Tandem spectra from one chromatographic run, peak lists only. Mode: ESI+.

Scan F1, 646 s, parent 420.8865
129.9878:14 132.9888:29 151.1332:17 158.9670:19 159.9713:20 160.9722:20 197.9753:14 207.1005:15 214.9728:13 216.9237:100 218.9214:19 222.9147:20 226.9442:15 289.2242:12 307.1513:21 308.9131:13 313.8847:14 350.2798:17 353.2510:11 376.2863:12 379.2570:14 418.2233:18 419.2790:30 419.3414:23 419.3566:12

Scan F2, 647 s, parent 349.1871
124.9993:31 163.0723:34 179.0369:29 182.9487:12 190.0255:32 231.1277:30 275.1240:16 289.1734:28 291.1329:21 331.1353:27 345.3360:12 349.1879:100

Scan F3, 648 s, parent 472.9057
129.9924:18 135.0038:44 172.1149:36 191.9949:12 200.9538:100 201.9659:18 203.0223:12 203.7915:6 225.0772:19 226.9486:17 265.9644:17 268.9595:14 270.9785:63 271.1114:18 323.1478:19 375.2832:15 381.8155:7 408.1624:9 433.3848:13 470.3351:22 470.4257:7 470.7668:6 471.1079:12 471.3297:43 471.3845:12

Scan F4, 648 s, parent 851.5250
158.9658:52 159.9663:17 177.0850:16 184.0742:32 189.9816:15 226.9509:100 227.9578:18 242.9357:20 294.9349:15 310.9228:21 336.9280:26 366.9102:15 378.9247:15 401.1883:16 430.9205:30 446.8831:19 511.9124:22 513.9091:15 534.8437:19 540.8911:16 578.9269:15 582.8458:17 647.5601:39 674.8586:16 694.8159:18 738.7801:15 848.5969:16 849.6640:17

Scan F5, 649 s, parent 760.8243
135.0046:58 150.1268:32 151.1283:35 153.0525:30 158.9691:31 183.0883:84 184.0715:60 185.0706:41 198.0901:28 198.9509:35 216.9204:34 226.9516:100 227.9467:37 264.9307:31 265.9720:34 336.9349:56 352.9021:31 362.9201:37 369.2048:30 381.3023:35 421.9107:32 430.9136:48 466.8712:28 494.5693:66 544.5074:28 624.8093:31 648.2773:37 758.5815:33

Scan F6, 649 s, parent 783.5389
146.9823:20 150.1317:15 159.9663:11 184.0721:10 200.9575:10 226.9554:32 227.9707:15 242.9543:11 308.3034:10 340.2878:11 345.2842:11 378.9005:10 420.3424:11 466.8755:18 471.2505:13 513.2957:12 524.3019:11 562.8689:12 575.5034:12 598.9066:10 611.0217:11 647.5604:100 648.4800:11 648.5656:38 649.5707:13 722.5660:10 734.5506:10 739.4077:10

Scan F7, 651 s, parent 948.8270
158.9686:35 200.9431:34 226.9485:100 265.9650:29 323.9890:35 401.9457:29 404.9161:31 406.9517:44 420.8897:31 430.9090:56 464.8781:29 469.9208:30 472.9045:63 472.9422:28 474.9589:39 476.3362:33 498.9017:45 540.8956:31 566.8784:51 608.8589:43 635.8969:28 647.5563:71 648.5865:30 676.8558:29 680.8849:30 702.8707:31 716.2725:43 946.2111:29

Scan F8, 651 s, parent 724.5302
146.9832:31 150.1268:44 164.0060:63 164.1415:29 184.0694:31 226.9521:55 242.9388:30 270.9824:42 310.9298:33 339.2936:56 379.9190:27 386.2382:30 420.8934:25 449.9216:28 494.5733:41 496.7481:28 506.3530:28 540.4883:33 542.9156:27 561.5051:26 658.5230:25 665.4716:32 681.4969:63 682.4902:35 685.4362:100 686.4454:36 722.6409:25 724.5266:42

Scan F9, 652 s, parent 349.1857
144.9322:21 206.9688:3 215.0341:17 245.0808:25 262.2520:27 302.2841:15 315.0811:18 337.1780:15 347.1729:16 349.1836:100

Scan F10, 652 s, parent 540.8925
129.9896:72 134.0259:20 135.0046:65 137.0565:29 158.9649:25 174.9542:34 195.0487:35 200.9561:100 209.0815:21 226.9511:46 230.9281:31 239.9669:19 243.9387:25 244.9717:20 265.9601:25 282.3206:27 330.8963:27 335.2658:25 351.1836:23 362.9297:24 373.0734:20 388.2708:22 401.8902:24 430.8695:19 512.7863:22 520.5838:30 538.6145:41 539.3278:21

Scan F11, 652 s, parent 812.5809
135.0058:23 150.1284:100 158.9680:39 183.0936:21 184.0707:30 207.9951:37 216.9188:20 226.9519:32 227.9557:21 265.9669:53 268.9660:18 311.9343:19 336.9294:29 338.9674:21 362.9342:23 401.9383:24 404.9023:42 404.9254:33 414.3252:20 430.9335:21 472.9063:33 473.0192:20 494.5611:25 542.9064:21 605.9064:20 647.5648:27 751.4997:19 809.5916:24

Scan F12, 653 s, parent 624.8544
129.9901:40 145.9667:31 147.0025:41 150.1274:35 150.9791:29 158.9641:95 204.0672:42 216.9273:92 217.9419:41 218.9243:31 226.9533:100 227.9497:39 234.8948:35 235.1266:30 243.9387:34 265.9651:30 302.2253:31 311.3034:37 341.3128:43 352.8920:37 358.3640:29 381.1857:29 469.1920:29 494.0681:51 502.8793:29 621.4360:29 622.0351:69 623.0346:33

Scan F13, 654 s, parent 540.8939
129.9878:19 132.9888:16 135.0043:51 158.9610:19 197.9742:22 198.9706:21 200.9539:100 226.9495:24 238.1207:18 250.2013:16 252.2707:17 264.2749:16 267.0925:18 268.9734:19 270.9771:17 271.0852:20 292.9593:21 334.9415:21 336.2176:15 336.9211:20 339.1689:21 371.1577:21 398.8923:17 406.2387:20 475.3161:15 520.8397:15 538.6017:27 539.2800:18

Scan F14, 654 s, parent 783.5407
90.9829:26 146.9856:22 158.9660:24 183.0847:51 184.0742:84 185.0787:19 198.0888:27 200.9547:29 226.9537:63 241.0101:23 242.9233:41 267.1673:20 304.9742:31 307.3108:21 331.2874:21 375.9426:40 378.9077:21 389.3013:21 495.0861:24 511.9146:21 624.5507:20 642.6246:24 647.5594:100 648.5620:81 649.5535:29 722.4858:28 780.8027:23 781.5453:24

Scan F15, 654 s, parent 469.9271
90.9753:35 129.9884:100 130.0105:25 130.9904:28 132.9842:46 143.0432:28 150.1293:40 172.1149:22 198.9594:34 200.9539:60 226.9532:26 227.9557:31 241.0194:35 265.9715:76 280.9146:31 285.0593:38 298.9164:36 321.0796:27 330.8890:26 335.1273:26 337.1451:24 365.1282:37 413.1917:26 413.2767:28 438.7543:40 450.4622:30 468.2225:31 468.3923:35

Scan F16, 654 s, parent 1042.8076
158.9660:50 226.9516:99 270.9803:41 294.9383:49 327.1347:44 340.1630:62 410.2156:41 430.9290:94 495.5645:42 498.8949:68 498.9417:49 566.8999:100 567.9076:50 602.4332:41 634.8672:41 637.8809:50 638.8815:45 702.8584:75 709.7997:56 768.5912:59 770.8593:80 818.7403:42 829.8194:58 858.1373:64 893.6941:49 912.7440:43 917.3193:42 919.4362:45

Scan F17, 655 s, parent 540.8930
129.9863:19 132.9865:14 158.9657:31 197.9780:13 200.9537:100 201.2482:17 201.9546:15 202.0112:15 205.0777:15 226.9583:24 256.9420:19 266.2995:16 270.9902:15 288.8858:16 298.9164:20 300.8913:18 329.1825:20 348.8956:14 349.9894:18 407.2030:16 441.2090:14 456.2421:14 491.5057:19 494.5637:14 538.3207:13 538.3530:19 538.6070:17 539.2954:19

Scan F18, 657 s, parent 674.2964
123.9446:17 129.9877:14 150.1293:14 158.9603:16 184.0729:13 200.9526:48 226.9548:31 227.9587:17 265.1866:19 265.9612:30 266.0072:10 267.9486:17 270.9803:10 283.9884:13 336.9276:69 362.9334:15 404.9103:12 405.9179:15 439.1754:10 469.3730:14 494.5593:27 574.8447:17 603.5230:12 604.8928:13 668.9879:10 672.6255:11 672.6860:16 674.2935:100

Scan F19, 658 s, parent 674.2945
129.9864:13 159.9739:11 184.0733:9 193.0857:8 193.1245:10 200.9527:58 226.9534:12 227.9557:11 242.9326:9 265.9631:24 266.9600:9 283.2075:15 294.9369:12 336.9297:22 336.9770:9 343.1721:9 402.9641:8 405.2606:8 472.9023:10 514.2476:9 536.4614:8 536.5075:8 539.8132:10 627.4537:10 665.4870:11 670.5743:8 671.3856:9 674.2976:100

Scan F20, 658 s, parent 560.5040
123.0445:3 158.9668:4 216.9177:4 218.9289:3 226.9484:6 240.9205:4 260.1710:5 262.9035:4 293.1807:3 308.9083:11 309.9025:3 330.8881:3 332.8831:4 333.8934:4 335.2184:3 357.1557:4 358.1493:5 359.1443:3 399.2095:3 502.4286:3 503.4105:3 538.8472:3 543.4908:3 557.4097:3 557.4755:5 558.4487:3 558.5756:3 560.5050:100

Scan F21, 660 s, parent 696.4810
129.9894:7 135.0000:6 184.0756:8 200.9563:8 213.1065:6 216.9206:15 226.9547:18 269.3088:8 269.9657:7 270.9881:6 399.8818:9 494.5549:15 502.9105:6 518.8658:8 527.2635:8 531.3432:8 560.5099:100 560.5696:7 561.5111:54 561.5727:7 562.5140:19 564.2768:7 588.7996:7 590.7618:8 608.8198:7 638.4678:9 640.4721:6 670.7547:8

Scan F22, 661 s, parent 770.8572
108.0824:7 136.0100:10 164.0092:17 184.0753:31 200.9547:9 224.2479:9 226.9543:100 228.9609:7 294.9447:21 295.9372:7 296.9515:8 309.1696:8 362.9286:64 363.9409:8 384.9602:8 389.2282:8 430.9216:31 473.2963:10 484.7037:7 494.5715:13 498.9026:11 557.9409:10 605.5642:12 655.6100:8 679.9816:8 710.5057:8 727.4371:8 768.5865:18

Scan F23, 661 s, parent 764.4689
158.9647:100 159.9663:16 183.0914:79 184.0795:22 185.0787:24 193.1964:16 200.9529:21 211.1036:23 218.9214:16 226.9531:56 352.9017:23 361.2747:15 375.0634:15 379.9229:16 420.8900:15 422.8955:20 430.9158:15 494.5583:52 495.5711:21 496.5940:21 538.8472:15 560.5078:33 561.5208:21 574.8400:18 607.1268:18 625.8843:18 709.5102:22 762.6248:19

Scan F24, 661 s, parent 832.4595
158.9650:26 171.1814:11 218.9155:12 226.9524:100 227.9625:14 242.9295:11 244.9655:11 270.9738:12 293.1262:14 294.9428:10 295.1366:10 295.9474:10 310.9298:10 328.8937:12 336.9295:10 362.9238:10 404.9221:10 430.9301:16 446.9252:13 472.9153:11 494.5844:10 560.5090:14 561.5038:11 563.1333:10 592.8824:10 674.8069:11 764.5386:10 766.5695:12

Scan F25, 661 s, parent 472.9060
129.9894:27 135.0059:30 140.9610:10 162.0472:6 172.1149:12 200.9545:100 208.9520:18 226.9521:15 265.9702:26 266.9689:22 268.9333:13 268.9725:16 269.9526:12 270.9750:13 335.0362:15 336.9099:14 370.8932:9 415.1115:10 417.3813:10 470.3480:8 471.1123:12 471.2073:10 471.3337:40

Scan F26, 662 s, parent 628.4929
158.9651:13 179.0662:6 216.9177:7 218.9227:7 226.9497:8 227.9586:7 230.9311:6 242.9171:6 289.0414:6 301.2228:11 325.3015:5 327.0016:7 336.9186:5 345.1030:6 347.0950:5 426.1318:6 434.8901:6 448.8500:6 559.2532:6 560.5042:100 561.4014:7 561.5083:37 562.5217:18 572.5233:6 600.7540:6 618.7896:7 625.9889:6 626.6115:7

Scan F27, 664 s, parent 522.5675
116.1072:14 134.9976:12 158.9635:15 252.2802:15 253.0932:15 259.1127:14 264.2630:14 270.3157:14 271.3212:10 280.1279:9 283.2879:9 298.9249:13 310.1127:14 362.8538:10 365.1130:15 385.8120:11 397.0294:12 458.0633:12 465.1914:13 475.4115:13 478.3930:13 487.3230:12 488.8444:12 492.1501:11 492.5475:10 493.5905:15 520.5799:31 522.5679:100

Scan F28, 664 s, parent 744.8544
135.0036:22 136.1772:20 184.0765:89 185.0745:27 200.9517:100 226.9577:70 227.9737:21 242.9233:24 263.1294:22 265.9585:55 267.9714:23 270.9736:45 289.2885:21 294.9382:23 318.8937:20 336.9273:89 339.3119:26 401.9380:21 404.9137:65 406.9319:25 407.9614:22 421.2569:22 433.8117:24 545.8969:25 560.5011:20 603.5754:22 605.5571:51 679.4627:21

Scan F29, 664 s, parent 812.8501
129.9856:10 135.0971:10 150.1297:100 151.1311:22 226.9548:27 336.9215:11 381.3023:9 397.0850:11 401.9284:12 402.9482:17 403.9475:11 404.9198:9 406.9651:12 472.9085:29 474.9409:10 480.8338:10 537.9113:10 540.8867:9 541.9191:10 542.9104:9 543.0131:10 566.9059:10 628.5659:10 647.8923:11 720.7430:10 791.1975:11 810.5956:15 810.6569:9

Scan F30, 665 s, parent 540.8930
129.9880:21 131.9968:20 132.9888:40 135.0020:49 150.1220:18 156.1382:20 158.9672:19 197.9719:18 200.9538:100 203.0677:18 226.9518:17 243.9542:21 254.2946:23 264.0923:15 264.2687:31 265.2697:30 282.2805:32 282.3255:20 283.3281:19 300.8947:20 305.2568:18 308.9083:19 330.8963:21 470.8013:23 474.8129:24 520.5354:17 538.3945:17 539.3925:18

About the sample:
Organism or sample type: Homo sapiens
Acquired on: maXis
Study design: Longitudinal sputum samples from a single cystic fibrosis patient over about four years, covering four pulmonary exacerbation events. The study asks whether lipids and other metabolites track exacerbation, treatment and stable states in this individual.
Sample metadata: clinical group: cystic fibrosis; extract: ethyl acetate then methanol; material: sputum; method: maXis qTOF, positive mode
Project: 4y longitudinal
Tags: cystic fibrosis, sputum
